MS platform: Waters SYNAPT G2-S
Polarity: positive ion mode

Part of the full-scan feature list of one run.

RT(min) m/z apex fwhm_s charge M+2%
10.91 273.165 5.6e2 2 - -
10.91 288.251 5.1e2 2 - -
10.91 249.180 4.8e2 1 - -
10.91 253.212 3.6e2 10 - -
10.91 428.343 2.4e2 7 - -
10.91 297.239 2.3e2 4 - -
10.92 327.214 6.1e2 6 - -
10.92 149.016 3.4e2 3 - -
10.92 681.252 2.5e2 4 - -
10.92 286.093 2.4e2 1 - -
10.93 325.320 3.2e2 4 - -
10.93 170.090 2.6e2 6 - -
10.93 195.115 2.4e2 10 - -
10.93 149.125 3.0e2 6 - -
10.93 200.139 2.3e2 4 - -
10.94 291.134 3.4e2 3 - -
10.94 517.253 2.8e2 5 - -
10.94 237.140 2.7e2 3 - -
10.94 377.169 2.5e2 10 - -
10.97 516.252 4.8e2 7 - -
10.97 295.086 4.6e2 3 - -
10.97 284.235 4.4e2 8 - -
10.97 184.879 3.7e2 6 - -
10.97 149.088 2.5e2 6 - -
10.97 279.230 2.3e2 8 - -
10.97 135.073 2.3e2 3 - -
10.97 110.063 4.4e2 3 - -
10.97 282.276 3.6e2 6 - -
10.97 284.293 3.6e2 4 - -
10.97 133.056 3.2e2 4 - -
10.97 811.339 2.6e2 4 - -
10.97 341.193 2.4e2 5 - -
10.98 167.063 4.9e2 3 - -
10.98 397.234 3.2e2 5 - -
10.98 294.207 3.0e2 6 - -
10.98 286.093 3.6e2 2 - -
10.98 453.215 2.9e2 11 - -
10.98 312.324 2.7e2 7 - -
10.98 448.258 2.6e2 4 - -
10.99 827.315 4.9e2 3 - -
